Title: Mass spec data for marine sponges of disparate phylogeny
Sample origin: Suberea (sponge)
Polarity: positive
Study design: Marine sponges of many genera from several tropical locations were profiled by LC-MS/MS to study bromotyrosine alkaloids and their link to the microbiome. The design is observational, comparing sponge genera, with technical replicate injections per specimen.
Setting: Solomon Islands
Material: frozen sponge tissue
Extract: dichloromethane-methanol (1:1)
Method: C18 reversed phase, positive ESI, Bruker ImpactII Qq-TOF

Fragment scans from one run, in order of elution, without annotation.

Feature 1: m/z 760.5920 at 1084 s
-----
86.096[4]
104.106[4]
126.055[5]
138.055[12]
146.982[6]
168.067[5]
184.073[100]
185.076[6]
186.076[8]
204.086[30]
205.089[4]
556.529[9]
760.584[16]
-----

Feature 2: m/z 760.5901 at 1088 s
-----
104.106[8]
126.055[5]
138.054[9]
146.981[6]
168.068[4]
184.073[100]
185.076[6]
186.077[6]
204.086[21]
556.528[6]
757.552[4]
757.638[4]
760.584[18]
-----

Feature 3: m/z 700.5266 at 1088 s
-----
111.043[5]
119.085[100]
120.088[9]
129.054[6]
135.080[7]
184.073[7]
653.437[13]
654.442[6]
698.439[11]
698.498[24]
700.522[27]
-----

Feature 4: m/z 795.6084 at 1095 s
-----
144.101[4]
184.073[9]
795.605[100]
-----

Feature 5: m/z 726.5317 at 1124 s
-----
119.085[100]
120.089[10]
129.054[6]
135.080[6]
566.549[6]
681.470[10]
682.474[4]
726.527[30]
-----

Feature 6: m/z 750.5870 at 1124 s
-----
119.085[6]
184.073[29]
748.582[5]
750.583[100]
-----

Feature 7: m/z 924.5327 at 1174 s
-----
565.198[9]
583.210[8]
585.211[4]
593.195[17]
594.197[6]
595.191[7]
625.220[100]
626.223[45]
627.219[46]
628.221[18]
642.223[10]
643.230[35]
644.233[15]
645.230[13]
903.517[6]
921.526[54]
922.530[35]
924.528[12]
-----

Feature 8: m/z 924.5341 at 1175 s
-----
565.199[8]
566.201[5]
567.199[4]
582.203[5]
583.207[12]
584.214[5]
585.211[4]
593.194[14]
594.196[6]
595.193[5]
625.220[100]
626.223[44]
627.219[43]
628.221[14]
642.223[9]
643.231[34]
644.232[17]
645.230[13]
646.232[6]
903.517[5]
921.527[53]
922.531[40]
924.530[13]
-----

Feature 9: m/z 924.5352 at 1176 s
-----
565.199[8]
567.196[4]
583.209[10]
584.211[4]
585.208[4]
593.194[13]
594.196[5]
595.192[6]
625.220[100]
626.224[44]
627.218[44]
628.220[15]
642.225[8]
643.231[30]
644.232[13]
645.229[13]
646.230[5]
921.528[54]
922.529[34]
924.529[13]
-----

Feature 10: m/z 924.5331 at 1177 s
-----
565.200[8]
583.209[12]
584.212[5]
585.207[5]
593.195[19]
594.198[6]
595.194[5]
625.221[100]
626.224[46]
627.219[46]
628.220[15]
642.223[11]
643.230[30]
644.230[15]
645.231[14]
646.232[5]
903.514[5]
921.526[54]
922.530[43]
924.528[14]
-----

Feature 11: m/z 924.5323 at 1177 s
-----
565.201[7]
582.201[5]
583.211[10]
584.210[4]
593.194[14]
594.198[7]
595.193[6]
625.221[100]
626.223[44]
627.219[42]
628.222[12]
642.224[10]
643.231[34]
644.233[13]
645.230[12]
646.232[5]
921.527[49]
922.530[31]
924.529[13]
-----

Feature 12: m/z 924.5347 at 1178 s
-----
549.202[5]
565.200[9]
582.202[4]
583.209[12]
584.212[6]
585.211[5]
593.194[16]
594.199[6]
595.192[6]
625.220[100]
626.224[48]
627.219[45]
628.221[15]
642.222[10]
643.230[33]
644.232[15]
645.230[15]
646.231[5]
903.517[5]
921.527[55]
922.531[38]
924.530[13]
-----

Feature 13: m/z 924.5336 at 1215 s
-----
565.198[8]
582.204[5]
583.209[21]
584.211[10]
585.208[7]
593.195[15]
594.197[7]
595.193[6]
625.220[100]
626.224[47]
627.219[46]
628.220[17]
642.224[15]
643.230[61]
644.232[26]
645.228[29]
646.232[10]
903.515[5]
921.527[87]
922.531[60]
924.530[22]
-----

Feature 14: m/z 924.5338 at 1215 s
-----
565.200[8]
582.203[5]
583.210[18]
584.212[9]
585.209[9]
593.195[14]
594.197[6]
595.192[7]
625.220[100]
626.224[41]
627.219[43]
628.223[16]
642.224[15]
643.231[63]
644.232[32]
645.230[24]
646.232[8]
903.516[4]
921.528[66]
922.531[46]
924.531[14]
-----

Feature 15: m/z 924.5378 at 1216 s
-----
565.199[5]
582.202[5]
583.210[19]
584.210[6]
585.210[7]
593.194[15]
594.198[6]
595.193[6]
625.221[100]
626.223[40]
627.220[39]
628.222[13]
642.223[14]
643.230[60]
644.234[26]
645.230[25]
646.234[7]
921.528[72]
922.532[49]
924.531[18]
-----

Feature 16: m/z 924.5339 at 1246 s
-----
565.200[8]
583.211[11]
584.211[5]
585.209[5]
593.195[16]
594.198[6]
595.194[5]
625.221[100]
626.224[43]
627.220[42]
628.222[14]
642.224[9]
643.231[31]
644.233[16]
645.231[12]
646.232[5]
903.519[5]
921.529[53]
922.532[39]
924.530[13]
-----

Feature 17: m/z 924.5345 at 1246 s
-----
565.200[8]
583.210[11]
584.212[6]
585.209[4]
593.195[16]
594.198[6]
595.194[5]
625.221[100]
626.224[46]
627.219[44]
628.222[15]
642.223[10]
643.231[32]
644.232[15]
645.230[13]
646.232[4]
903.516[5]
921.528[51]
922.532[37]
924.530[14]
-----

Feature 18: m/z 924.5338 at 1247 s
-----
565.199[8]
583.210[11]
584.213[4]
593.195[14]
594.198[5]
595.193[5]
625.221[100]
626.224[45]
627.219[42]
628.222[14]
642.224[8]
643.231[32]
644.233[14]
645.230[13]
903.518[4]
921.529[51]
922.532[34]
924.530[13]
-----

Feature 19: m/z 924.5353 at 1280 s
-----
565.198[5]
582.202[8]
583.209[22]
584.215[12]
585.211[10]
593.193[11]
595.193[6]
625.222[56]
626.226[25]
627.220[27]
628.221[11]
642.224[24]
643.232[100]
644.234[48]
645.231[42]
646.233[17]
921.530[84]
922.532[56]
924.533[18]
-----

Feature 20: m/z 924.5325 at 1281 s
-----
565.202[5]
582.203[6]
583.212[24]
584.213[12]
585.210[10]
593.197[7]
625.221[59]
626.225[31]
627.219[24]
628.223[9]
642.225[23]
643.231[100]
644.232[44]
645.230[37]
646.233[14]
921.529[80]
922.530[56]
924.531[20]
-----

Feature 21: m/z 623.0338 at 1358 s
-----
393.971[38]
475.993[28]
477.987[43]
540.006[91]
558.015[35]
623.033[100]
-----

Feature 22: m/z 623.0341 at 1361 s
-----
393.971[30]
475.994[26]
477.991[42]
540.007[73]
558.018[30]
623.034[100]
-----

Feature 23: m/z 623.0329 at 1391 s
-----
393.971[35]
475.994[28]
477.990[45]
540.007[79]
558.017[40]
623.031[100]
-----

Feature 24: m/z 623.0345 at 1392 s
-----
455.987[33]
477.993[34]
540.005[78]
623.031[100]
-----

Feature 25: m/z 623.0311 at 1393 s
-----
393.971[36]
477.989[35]
540.007[76]
623.032[100]
-----

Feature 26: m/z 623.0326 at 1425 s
-----
393.970[45]
475.992[33]
477.991[35]
540.007[77]
623.033[100]
-----
